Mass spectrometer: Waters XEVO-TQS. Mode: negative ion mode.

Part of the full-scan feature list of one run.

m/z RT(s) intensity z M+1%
340.189 406 1.3e8 - -
340.318 406 1.3e8 - -
340.254 406 1.3e8 - -
339.677 406 1.3e8 - -
340.126 406 1.3e8 - -
340.061 406 1.3e8 - -
339.805 406 1.3e8 - -
339.997 406 1.3e8 - -
340.446 406 1.3e8 - -
340.382 406 1.3e8 - -
339.741 406 1.3e8 - -
339.933 406 1.3e8 - -
339.869 406 1.2e8 - -
340.510 406 9.9e7 - -
340.574 406 8.4e7 - -
338.589 406 7.6e7 - -
341.214 406 5.6e7 - -
341.150 406 5.6e7 - -
341.022 406 5.4e7 - -
340.638 406 5.4e7 - -
341.342 406 5.1e7 - -
341.086 406 5.1e7 - -
341.278 406 4.9e7 - -
340.958 406 4.8e7 - -
340.702 406 4.4e7 - -
340.894 406 4.3e7 - -
340.766 406 4.3e7 - -
341.406 406 4.2e7 - -
341.470 406 4.1e7 - -
340.830 406 4.0e7 - -
341.534 406 3.3e7 - -
341.598 406 2.1e7 - -
232.874 406 1.8e7 - -
168.838 436 1.3e8 - -
168.966 436 1.3e8 - -
169.030 438 1.3e8 - -
169.094 438 1.3e8 - -
168.902 443 1.3e8 - -
168.774 443 1.3e8 - -
168.646 443 1.3e8 - -
169.222 445 1.3e8 - -
168.710 445 1.3e8 - -
169.158 447 1.3e8 - -
487.257 453 5.8e7 - -
487.129 453 5.8e7 - -
487.385 453 5.6e7 - -
487.193 453 5.6e7 - -
487.321 453 5.5e7 - -
487.449 453 4.9e7 - -
486.873 453 4.6e7 - -
487.897 453 2.4e7 - -
488.474 453 2.3e7 - -
488.410 453 2.3e7 - -
487.833 453 2.3e7 - -
488.218 453 2.1e7 - -
488.153 453 2.0e7 - -
486.681 453 1.8e7 - -
486.809 455 4.0e7 - -
487.577 455 3.7e7 - -
488.282 455 2.3e7 - -
168.518 457 1.3e8 - -
168.582 459 1.3e8 - -
487.001 459 5.7e7 - -
487.065 459 5.5e7 - -
169.222 463 1.3e8 - -
378.030 465 1.9e7 - -
168.518 469 1.3e8 - -
504.223 471 2.8e7 - -
504.095 471 2.7e7 - -
504.351 471 2.4e7 - -
503.967 471 2.4e7 - -
504.543 471 1.8e7 - -
377.262 473 7.6e7 - -
377.390 473 7.0e7 - -
377.518 473 6.8e7 - -
377.454 473 6.8e7 - -
377.006 473 6.8e7 - -
376.942 473 6.6e7 - -
377.582 473 5.0e7 - -
376.813 473 4.6e7 - -
377.646 473 3.8e7 - -
377.710 473 2.8e7 - -
377.902 473 2.0e7 - -
376.877 479 6.2e7 - -
376.685 479 2.3e7 - -
377.838 479 2.2e7 - -
377.966 479 2.0e7 - -
473.172 481 1.3e8 - -
473.236 481 1.3e8 - -
254.709 481 1.3e8 - -
255.477 481 1.3e8 - -
255.413 481 1.3e8 - -
255.349 481 1.3e8 - -
255.285 481 1.3e8 - -
255.221 481 1.3e8 - -
255.157 481 1.3e8 - -
255.093 481 1.3e8 - -
255.029 481 1.3e8 - -
254.965 481 1.3e8 - -
254.901 481 1.3e8 - -
254.837 481 1.3e8 - -
254.773 481 1.3e8 - -
255.541 481 1.3e8 - -
255.605 481 1.3e8 - -
473.364 481 1.3e8 - -
473.300 481 1.3e8 - -
473.492 481 1.3e8 - -
472.980 481 1.3e8 - -
473.428 481 1.3e8 - -
473.108 481 1.3e8 - -
473.044 481 1.3e8 - -
472.916 481 1.3e8 - -
473.556 481 1.2e8 - -
472.852 481 1.2e8 - -
255.669 481 1.2e8 - -
256.053 481 1.0e8 - -
472.788 481 1.0e8 - -
255.733 481 9.9e7 - -
255.989 481 9.8e7 - -
256.117 481 9.8e7 - -
255.925 481 9.1e7 - -
255.861 481 9.1e7 - -
473.620 481 8.9e7 - -
255.797 481 8.8e7 - -
473.684 481 7.2e7 - -
377.198 481 7.2e7 - -
474.324 481 6.5e7 - -
474.132 481 6.4e7 - -
474.260 481 6.4e7 - -
474.388 481 6.4e7 - -
473.812 481 6.2e7 - -
474.004 481 6.1e7 - -
473.748 481 6.0e7 - -
474.068 481 6.0e7 - -
474.452 481 5.8e7 - -
473.940 481 5.8e7 - -
473.876 481 5.7e7 - -
474.196 481 5.7e7 - -
472.724 481 5.5e7 - -
474.516 481 5.5e7 - -
474.580 481 4.6e7 - -
474.644 481 3.3e7 - -
134.962 481 2.8e7 - -
134.834 481 2.8e7 - -
134.770 481 2.8e7 - -
132.785 481 2.8e7 - -
474.709 481 2.8e7 - -
134.706 481 2.8e7 - -
474.772 481 2.8e7 - -
134.578 481 2.7e7 - -
135.026 481 2.6e7 - -
134.898 481 2.5e7 - -
132.721 481 2.5e7 - -
132.849 481 2.5e7 - -
133.041 481 2.5e7 - -
132.593 481 2.5e7 - -
134.642 481 2.5e7 - -
135.090 481 2.4e7 - -
474.965 481 2.4e7 - -
323.094 481 2.3e7 - -
378.222 481 2.3e7 - -
475.029 481 2.3e7 - -
132.977 481 2.2e7 - -
475.285 481 2.2e7 - -
134.514 481 2.2e7 - -
475.157 481 2.2e7 - -
475.349 481 2.1e7 - -
474.901 481 2.1e7 - -
155.839 481 2.1e7 - -
475.221 481 2.1e7 - -
475.413 481 2.1e7 - -
472.660 481 2.0e7 - -
132.657 481 2.0e7 - -
474.837 481 2.0e7 - -
475.093 481 1.9e7 - -
135.154 481 1.9e7 - -
133.105 481 1.8e7 - -
475.477 481 1.8e7 - -
322.838 481 1.8e7 - -
377.134 483 7.2e7 - -
377.326 483 7.1e7 - -
376.749 483 3.5e7 - -
378.286 483 2.5e7 - -
377.774 483 2.3e7 - -
378.158 483 2.3e7 - -
378.350 483 2.3e7 - -
378.414 483 2.0e7 - -
378.094 483 1.9e7 - -
155.518 483 1.9e7 - -
157.888 483 1.8e7 - -
168.518 485 1.3e8 - -
169.222 485 1.3e8 - -
403.193 485 7.9e7 - -
377.070 485 7.4e7 - -
403.321 485 7.1e7 - -
403.385 485 7.0e7 - -
403.000 485 7.0e7 - -
403.064 485 6.7e7 - -
403.257 485 6.6e7 - -
403.128 485 6.3e7 - -
